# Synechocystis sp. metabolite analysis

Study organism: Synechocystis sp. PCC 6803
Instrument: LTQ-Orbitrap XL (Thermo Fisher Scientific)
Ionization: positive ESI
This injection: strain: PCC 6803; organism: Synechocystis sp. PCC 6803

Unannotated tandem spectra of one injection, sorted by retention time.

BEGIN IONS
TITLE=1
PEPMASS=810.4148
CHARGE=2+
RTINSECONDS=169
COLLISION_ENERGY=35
308.1718 4
456.2386 3
538.2808 3
665.8421 25
666.3432 21
666.8448 8
679.8397 75
680.3413 57
680.8418 20
681.3448 5
722.3843 18
722.8859 14
723.3879 6
727.3767 4
727.8746 6
736.3818 100
736.8824 69
737.3843 25
737.8868 5
787.9046 16
788.4061 10
788.9069 4
792.8964 4
793.3928 7
793.8944 4
810.4148 77
994.4858 8
995.4861 4
1065.5226 15
1066.5259 9
1164.5912 35
1165.5953 23
1166.5988 7
1221.6129 17
1222.6177 13
1223.6174 5
END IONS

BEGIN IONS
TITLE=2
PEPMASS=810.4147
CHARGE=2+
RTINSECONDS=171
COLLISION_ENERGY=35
308.1713 3
456.2391 3
538.2795 3
665.8418 20
666.3433 16
666.8450 7
679.8396 65
680.3412 49
680.8417 17
681.3442 3
722.3836 15
722.8857 12
723.3881 5
727.3762 4
727.8737 5
736.3818 91
736.8823 63
737.3845 22
737.8866 3
787.9045 15
788.4065 9
788.9067 4
792.8964 4
793.3926 6
793.8940 4
810.4148 100
994.4863 6
995.4878 4
1065.5226 12
1066.5258 7
1164.5908 31
1165.5952 19
1166.5994 6
1221.6117 13
1222.6172 10
1223.6195 3
END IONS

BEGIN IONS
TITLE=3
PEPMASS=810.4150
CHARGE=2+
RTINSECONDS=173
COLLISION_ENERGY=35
308.1716 4
456.2392 3
665.8419 26
666.3430 21
666.8452 9
679.8397 77
680.3414 59
680.8421 22
681.3445 5
722.3839 19
722.8854 15
723.3869 6
727.3763 4
727.8743 6
728.3738 3
736.3818 100
736.8823 69
737.3843 26
737.8861 6
787.9045 16
788.4066 11
788.9069 5
792.8969 4
793.3937 7
793.8920 4
810.4148 92
994.4870 8
995.4885 5
1065.5223 15
1066.5258 8
1164.5908 38
1165.5952 24
1166.5974 8
1221.6122 19
1222.6172 14
1223.6183 5
END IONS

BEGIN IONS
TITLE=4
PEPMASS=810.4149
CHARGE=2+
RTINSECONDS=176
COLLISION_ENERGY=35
308.1719 5
456.2386 4
665.8421 30
666.3432 25
666.8452 10
679.8397 83
680.3414 66
680.8421 25
681.3449 7
722.3842 20
722.8863 17
723.3872 6
727.3771 5
727.8743 6
728.3729 4
736.3819 100
736.8823 79
737.3842 35
737.8864 8
787.9048 14
788.4062 11
788.9066 5
792.8973 4
793.3931 7
793.8934 4
810.4148 78
994.4857 9
995.4884 5
1065.5229 20
1066.5253 11
1164.5909 44
1165.5952 29
1166.5972 10
1221.6125 25
1222.6169 17
1223.6178 7
END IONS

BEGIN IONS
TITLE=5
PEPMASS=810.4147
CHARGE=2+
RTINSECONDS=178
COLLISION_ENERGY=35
308.1717 5
665.8420 45
666.3434 34
666.8455 13
671.3286 4
679.8398 100
680.3414 81
680.8417 33
681.3442 10
722.3845 25
722.8862 22
723.3881 9
727.3767 5
727.8743 9
728.3738 6
736.3820 96
736.8824 81
737.3842 36
737.8862 12
787.9052 11
788.4063 9
788.9073 5
810.4148 63
994.4869 13
995.4890 7
1065.5231 25
1066.5258 15
1067.5288 5
1136.5984 5
1164.5909 59
1165.5952 38
1166.5986 13
1221.6129 37
1222.6176 24
1223.6190 9
1358.6722 4
END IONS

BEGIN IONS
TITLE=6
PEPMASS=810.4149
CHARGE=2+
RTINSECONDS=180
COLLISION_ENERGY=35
308.1718 5
456.2391 4
665.8420 34
666.3431 26
666.8451 10
679.8397 87
680.3414 68
680.8419 26
681.3442 7
722.3842 20
722.8862 18
723.3875 7
727.3777 4
727.8746 7
728.3740 4
736.3819 100
736.8823 81
737.3842 35
737.8862 9
787.9047 14
788.4064 11
788.9070 5
792.8961 5
793.3933 7
793.8941 4
810.4148 84
994.4861 10
995.4890 5
1065.5226 19
1066.5250 12
1164.5912 47
1165.5955 30
1166.5984 10
1221.6127 26
1222.6174 17
1223.6189 7
END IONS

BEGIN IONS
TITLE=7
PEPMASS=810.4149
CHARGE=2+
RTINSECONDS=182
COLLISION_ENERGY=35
308.1715 4
456.2393 3
665.8422 24
666.3433 20
666.8452 9
679.8397 72
680.3413 55
680.8419 20
681.3445 5
722.3842 19
722.8858 14
723.3874 5
727.3768 4
727.8732 5
728.3714 3
736.3819 100
736.8823 68
737.3845 25
737.8876 4
787.9046 15
788.4058 10
788.9083 3
792.8979 4
793.3930 7
793.8955 4
810.4148 82
994.4859 8
995.4893 4
1065.5227 14
1066.5254 9
1164.5908 35
1165.5957 22
1166.5988 7
1221.6124 17
1222.6169 13
1223.6176 5
END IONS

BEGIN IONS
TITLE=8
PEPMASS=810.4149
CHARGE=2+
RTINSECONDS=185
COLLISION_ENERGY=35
308.1715 4
456.2384 3
538.2798 3
665.8419 23
666.3436 20
666.8454 8
679.8396 72
680.3413 56
680.8422 20
681.3451 4
722.3839 17
722.8857 14
723.3870 6
727.3762 4
727.8724 5
736.3818 99
736.8823 67
737.3845 25
737.8860 4
787.9048 16
788.4062 11
788.9075 4
792.8972 4
793.3940 7
793.8930 4
810.4148 100
994.4858 8
995.4879 4
1065.5229 14
1066.5247 8
1164.5911 34
1165.5956 22
1166.5992 7
1221.6119 16
1222.6168 12
1223.6176 5
END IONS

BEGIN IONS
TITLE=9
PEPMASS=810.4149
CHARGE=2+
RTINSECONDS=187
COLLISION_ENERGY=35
308.1718 4
456.2383 4
665.8420 24
666.3432 21
666.8457 8
679.8396 76
680.3413 57
680.8417 21
681.3445 5
722.3841 18
722.8864 15
723.3873 6
727.3765 4
727.8739 6
728.3716 3
736.3818 100
736.8823 71
737.3842 27
737.8864 5
787.9041 16
788.4061 11
788.9062 5
792.8968 5
793.3934 7
793.8924 4
810.4148 68
994.4868 8
995.4874 4
1065.5227 15
1066.5255 9
1164.5907 36
1165.5951 23
1166.5983 8
1221.6132 18
1222.6173 13
1223.6179 5
END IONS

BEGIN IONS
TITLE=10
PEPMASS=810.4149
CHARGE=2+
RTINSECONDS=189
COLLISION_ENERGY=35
308.1718 4
456.2394 3
538.2809 3
665.8421 22
666.3431 18
666.8441 8
679.8396 72
680.3414 54
680.8417 20
722.3843 18
722.8859 14
723.3882 5
727.3766 4
727.8730 5
728.3746 3
736.3818 100
736.8823 71
737.3843 25
737.8868 3
787.9040 15
788.4058 11
788.9055 4
792.8958 4
793.3929 8
793.8922 5
810.4148 63
994.4858 7
995.4893 4
1065.5215 13
1066.5254 8
1164.5908 34
1165.5952 22
1166.5992 6
1221.6125 15
1222.6180 12
1223.6178 4
END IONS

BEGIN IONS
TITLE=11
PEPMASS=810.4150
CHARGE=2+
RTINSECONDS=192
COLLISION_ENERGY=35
308.1715 5
456.2386 4
665.8421 39
666.3433 29
666.8457 11
679.8398 96
680.3413 76
680.8419 29
681.3441 9
722.3841 23
722.8860 20
723.3879 9
727.3775 5
727.8741 7
728.3729 5
736.3820 100
736.8823 85
737.3842 39
737.8864 11
787.9047 13
788.4063 11
788.9070 6
792.8963 4
793.3937 7
810.4148 72
994.4868 11
995.4886 6
1065.5228 22
1066.5258 13
1067.5293 4
1164.5911 53
1165.5951 34
1166.5986 12
1221.6129 30
1222.6171 20
1223.6182 8
END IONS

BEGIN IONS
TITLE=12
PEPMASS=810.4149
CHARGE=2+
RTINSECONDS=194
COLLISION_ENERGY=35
308.1717 5
456.2390 4
665.8420 39
666.3433 30
666.8452 11
679.8397 97
680.3413 77
680.8417 29
681.3441 8
722.3843 24
722.8860 19
723.3875 9
727.3767 6
727.8735 8
728.3734 4
736.3819 100
736.8823 82
737.3842 38
737.8862 10
787.9046 13
788.4062 11
788.9061 6
792.8969 5
793.3950 6
810.4148 70
994.4864 11
995.4882 6
1065.5228 23
1066.5262 13
1136.5972 4
1164.5911 51
1165.5951 33
1166.5986 12
1221.6128 32
1222.6172 20
1223.6177 8
END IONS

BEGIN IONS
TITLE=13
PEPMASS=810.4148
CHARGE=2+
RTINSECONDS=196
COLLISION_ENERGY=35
308.1715 4
456.2393 3
665.8418 23
666.3434 18
666.8448 7
679.8397 69
680.3414 55
680.8418 20
681.3454 3
722.3840 17
722.8861 13
723.3879 6
727.3757 4
727.8727 5
728.3741 3
736.3819 98
736.8824 69
737.3842 24
737.8870 3
787.9046 15
788.4062 11
788.9058 4
792.8964 4
793.3938 6
793.8921 4
810.4148 100
994.4861 7
995.4886 4
1065.5227 14
1066.5255 8
1164.5912 32
1165.5955 21
1166.5983 7
1221.6124 15
1222.6162 11
1223.6169 4
END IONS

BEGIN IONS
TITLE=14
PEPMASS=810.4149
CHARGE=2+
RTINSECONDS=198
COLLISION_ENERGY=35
308.1714 4
456.2389 3
538.2795 3
665.8419 23
666.3433 19
666.8454 7
679.8395 73
680.3411 58
680.8416 20
681.3440 5
722.3843 18
722.8857 14
723.3876 6
727.3766 4
727.8735 6
736.3817 100
736.8821 69
737.3843 24
737.8864 4
787.9044 16
788.4057 12
788.9062 5
792.8955 4
793.3936 7
793.8930 4
810.4148 53
994.4860 7
995.4873 4
1065.5222 14
1066.5250 8
1164.5907 35
1165.5950 23
1166.5979 7
1221.6121 16
1222.6165 12
1223.6139 4
END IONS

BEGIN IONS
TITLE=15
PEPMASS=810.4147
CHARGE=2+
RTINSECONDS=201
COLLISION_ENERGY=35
308.1718 4
456.2391 3
538.2803 3
665.8420 24
666.3433 20
666.8453 8
679.8396 73
680.3413 57
680.8418 19
681.3444 5
722.3843 17
722.8861 13
723.3879 6
727.3767 4
727.8738 5
736.3818 100
736.8823 67
737.3843 26
737.8863 5
787.9045 15
788.4064 11
788.9073 4
792.8971 4
793.3926 6
793.8935 4
810.4148 91
994.4857 8
995.4871 4
1065.5226 15
1066.5256 9
1164.5908 34
1165.5953 21
1166.5979 7
1221.6124 17
1222.6171 13
1223.6169 5
END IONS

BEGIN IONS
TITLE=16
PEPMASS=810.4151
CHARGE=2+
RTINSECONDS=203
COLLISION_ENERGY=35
308.1718 5
456.2394 4
665.8419 28
666.3434 23
666.8455 8
679.8396 80
680.3413 60
680.8419 21
681.3443 6
722.3843 19
722.8859 16
723.3884 6
727.3775 5
727.8727 5
728.3723 4
736.3818 100
736.8823 74
737.3843 29
737.8858 6
787.9046 15
788.4058 11
788.9067 5
792.8972 4
793.3937 7
793.8937 4
810.4148 94
994.4860 9
995.4892 5
1065.5223 16
1066.5258 10
1164.5912 39
1165.5953 25
1166.5984 8
1221.6127 20
1222.6174 15
1223.6180 6
END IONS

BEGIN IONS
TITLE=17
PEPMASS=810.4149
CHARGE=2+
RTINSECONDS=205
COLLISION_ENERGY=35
308.1715 4
456.2390 4
665.8420 34
666.3433 26
666.8453 10
679.8397 90
680.3414 67
680.8418 26
681.3442 7
722.3842 21
722.8862 17
723.3869 8
727.3770 4
727.8734 7
728.3724 4
736.3819 100
736.8823 81
737.3842 34
737.8861 8
787.9045 14
788.4061 12
788.9062 6
792.8971 5
793.3940 7
793.8942 5
810.4148 56
994.4861 10
995.4891 5
1065.5228 19
1066.5250 11
1164.5909 46
1165.5953 29
1166.5990 10
1221.6128 26
1222.6172 18
1223.6185 7
END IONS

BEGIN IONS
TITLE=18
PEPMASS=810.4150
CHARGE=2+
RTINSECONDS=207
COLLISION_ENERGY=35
308.1717 5
456.2391 4
665.8420 43
666.3433 30
666.8452 12
679.8395 100
680.3412 80
680.8416 31
681.3440 9
722.3843 24
722.8861 19
723.3876 9
727.3765 6
727.8743 7
728.3738 5
736.3818 96
736.8823 80
737.3839 38
737.8860 11
787.9042 11
788.4059 10
788.9073 4
810.4148 45
994.4865 12
995.4883 7
1065.5223 23
1066.5255 13
1067.5284 4
1136.5973 5
1164.5906 56
1165.5951 37
1166.5989 13
1221.6125 36
1222.6168 23
1223.6180 9
1358.6735 4
END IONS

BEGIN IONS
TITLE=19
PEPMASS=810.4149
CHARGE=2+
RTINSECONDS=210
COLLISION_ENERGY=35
308.1715 5
456.2390 5
665.8420 44
666.3434 32
666.8455 13
671.3281 4
679.8396 100
680.3412 81
680.8416 33
681.3439 9
722.3842 24
722.8862 21
723.3876 9
727.3774 5
727.8735 9
728.3733 5
736.3818 98
736.8822 79
737.3842 36
737.8857 12
787.9045 11
788.4060 9
810.4148 57
994.4865 13
995.4877 7
1065.5225 26
1066.5254 14
1067.5289 5
1136.5962 5
1164.5907 60
1165.5951 38
1166.5986 13
1221.6127 38
1222.6171 24
1223.6180 9
1358.6725 4
END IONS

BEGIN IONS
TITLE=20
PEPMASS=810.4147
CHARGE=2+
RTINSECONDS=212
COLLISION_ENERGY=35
308.1718 4
456.2389 4
665.8420 28
666.3433 23
666.8450 9
679.8397 80
680.3412 61
680.8419 22
681.3439 6
722.3842 20
722.8863 17
723.3870 6
727.3768 4
727.8738 6
728.3713 3
736.3819 100
736.8823 73
737.3843 31
737.8867 7
787.9047 14
788.4057 10
788.9069 5
792.8972 5
793.3942 7
793.8943 5
810.4148 80
994.4866 9
995.4893 5
1065.5229 17
1066.5248 10
1164.5908 40
1165.5953 27
1166.5977 9
1221.6129 22
1222.6171 15
1223.6172 6
END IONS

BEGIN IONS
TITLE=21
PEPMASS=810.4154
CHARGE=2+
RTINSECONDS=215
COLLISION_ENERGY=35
308.1719 5
456.2395 4
609.2806 65
665.8425 40
666.3438 29
666.8456 10
679.8401 95
680.3418 75
680.8420 31
681.3448 9
722.3849 24
722.8865 21
723.3880 9
727.3776 5
727.8749 7
728.3738 5
736.3824 100
736.8830 83
737.3846 38
737.8867 11
787.9056 12
788.4067 11
788.9066 5
793.3948 6
994.4872 11
995.4893 6
1065.5236 23
1066.5261 13
1067.5293 4
1136.5983 4
1164.5918 52
1165.5962 35
1166.5992 12
1221.6136 32
1222.6180 22
1223.6184 8
END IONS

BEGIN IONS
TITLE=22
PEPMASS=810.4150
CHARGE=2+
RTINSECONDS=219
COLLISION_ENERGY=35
308.1719 3
439.2126 2
456.2394 3
538.2800 2
609.2806 100
665.8420 17
666.3433 14
666.8455 5
679.8397 55
680.3416 42
680.8425 14
722.3845 14
722.8857 10
723.3879 4
727.3770 3
727.8748 4
728.3743 2
736.3820 79
736.8825 54
737.3843 19
787.9046 11
788.4062 9
788.9059 3
792.8969 3
793.3930 5
793.8935 3
994.4869 5
995.4885 3
1065.5226 11
1066.5255 6
1164.5912 25
1165.5957 16
1166.5974 5
1221.6129 12
1222.6168 8
1223.6196 3
END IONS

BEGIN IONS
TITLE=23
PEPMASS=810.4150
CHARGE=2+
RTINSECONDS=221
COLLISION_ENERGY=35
308.1714 4
456.2392 3
538.2802 3
555.3069 2
609.2806 100
665.8422 20
666.3436 15
666.8459 6
679.8398 66
680.3415 50
680.8423 18
722.3842 15
722.8861 13
723.3879 5
727.3789 4
727.8743 5
728.3721 3
736.3821 95
736.8826 67
737.3844 24
787.9044 14
788.4059 10
788.9076 4
792.8964 4
793.3936 6
793.8922 4
994.4874 7
995.4905 3
1065.5228 13
1066.5260 7
1164.5916 30
1165.5957 19
1166.5994 6
1221.6132 14
1222.6178 10
1223.6200 3
END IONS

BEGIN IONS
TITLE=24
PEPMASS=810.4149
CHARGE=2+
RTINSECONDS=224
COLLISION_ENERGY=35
308.1717 3
439.2122 2
456.2395 3
538.2806 2
609.2806 100
665.8421 17
666.3436 13
666.8445 5
679.8398 51
680.3417 38
680.8423 13
722.3842 12
722.8862 10
723.3877 3
727.3765 3
727.8711 4
728.3714 2
736.3820 75
736.8828 54
737.3848 19
787.9047 12
788.4058 8
788.9052 3
792.8972 3
793.3935 5
793.8932 3
994.4858 6
995.4903 3
1065.5231 10
1066.5259 6
1164.5913 24
1165.5958 14
1166.5981 4
1221.6130 11
1222.6168 8
1223.6189 2
END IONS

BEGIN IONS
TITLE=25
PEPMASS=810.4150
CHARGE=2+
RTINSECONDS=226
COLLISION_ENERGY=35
308.1716 4
456.2393 3
538.2810 3
609.2806 83
665.8421 22
666.3434 19
666.8455 8
679.8399 70
680.3416 55
680.8422 19
681.3447 4
722.3844 17
722.8859 13
723.3884 5
727.3767 4
727.8746 5
736.3821 100
736.8826 66
737.3849 23
737.8878 4
787.9045 15
788.4056 10
788.9076 4
792.8968 4
793.3932 7
793.8930 4
994.4857 7
995.4883 4
1065.5233 14
1066.5258 8
1164.5916 33
1165.5952 22
1166.5978 7
1221.6135 16
1222.6176 12
1223.6208 4
END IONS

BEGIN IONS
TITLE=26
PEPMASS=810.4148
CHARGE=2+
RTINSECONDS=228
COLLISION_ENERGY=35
308.1718 5
456.2396 4
609.2806 60
665.8425 33
666.3439 25
666.8460 10
679.8402 87
680.3418 67
680.8425 25
681.3451 7
722.3847 21
722.8865 17
723.3887 8
727.3774 5
727.8736 6
728.3743 4
736.3825 100
736.8830 79
737.3849 33
737.8871 8
787.9055 13
788.4064 11
788.9070 6
792.8968 4
793.3928 7
793.8941 5
994.4870 10
995.4901 5
1065.5231 19
1066.5260 12
1164.5919 46
1165.5962 30
1166.5992 10
1221.6138 26
1222.6177 17
1223.6177 7
END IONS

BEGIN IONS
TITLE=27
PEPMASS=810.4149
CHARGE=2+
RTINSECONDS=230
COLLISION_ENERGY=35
308.1717 4
439.2128 2
456.2392 3
538.2814 2
609.2806 100
665.8422 20
666.3436 15
666.8456 6
679.8398 60
680.3416 46
680.8422 17
722.3838 15
722.8858 12
723.3885 5
727.3776 3
727.8746 4
728.3755 2
736.3820 88
736.8826 59
737.3843 22
787.9048 13
788.4061 10
788.9063 4
792.8958 4
793.3932 6
793.8937 3
994.4868 6
995.4879 3
1065.5234 12
1066.5259 7
1164.5909 29
1165.5955 18
1166.5991 5
1221.6132 13
1222.6173 10
1223.6206 3
END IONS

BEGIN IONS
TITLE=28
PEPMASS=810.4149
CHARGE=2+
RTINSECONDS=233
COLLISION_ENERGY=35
308.1718 4
456.2382 3
538.2809 3
609.2806 90
665.8424 24
666.3437 20
666.8459 7
679.8399 71
680.3416 55
680.8420 19
681.3460 3
722.3845 18
722.8862 14
723.3880 5
727.3777 4
727.8736 5
736.3821 100
736.8826 69
737.3848 24
737.8871 4
787.9047 15
788.4062 11
788.9066 4
792.8964 5
793.3937 7
793.8934 5
994.4873 7
995.4881 4
1065.5233 14
1066.5249 8
1164.5913 34
1165.5957 21
1166.5996 7
1221.6136 16
1222.6174 12
1223.6179 5
END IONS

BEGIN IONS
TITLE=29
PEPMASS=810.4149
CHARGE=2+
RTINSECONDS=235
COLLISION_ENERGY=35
308.1717 4
439.2127 3
456.2383 3
538.2799 3
609.2806 77
665.8423 21
666.3438 16
666.8451 6
679.8400 71
680.3415 53
680.8422 18
722.3844 16
722.8862 13
723.3873 6
727.3773 4
727.8734 5
728.3730 3
736.3821 100
736.8826 72
737.3845 26
787.9045 15
788.4064 11
788.9066 4
792.8954 4
793.3943 7
793.8940 4
994.4872 7
995.4915 3
1065.5228 14
1066.5248 7
1164.5916 32
1165.5956 19
1166.5968 6
1221.6135 14
1222.6179 10
1223.6151 3
END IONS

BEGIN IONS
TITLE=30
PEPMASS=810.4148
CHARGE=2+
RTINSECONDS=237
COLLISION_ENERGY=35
308.1722 1
439.2125 1
456.2381 1
609.2806 100
665.8421 7
666.3433 6
666.8442 2
679.8397 22
680.3414 18
680.8420 6
722.3836 6
722.8863 4
723.3876 2
727.3770 1
727.8720 2
728.3711 1
736.3818 34
736.8824 23
737.3848 9
787.9044 5
788.4059 4
788.9060 1
792.8965 1
793.3929 2
793.8934 2
994.4873 2
995.4887 1
1065.5220 4
1066.5240 2
1164.5913 10
1165.5955 7
1166.5969 2
1221.6129 5
1222.6182 3
END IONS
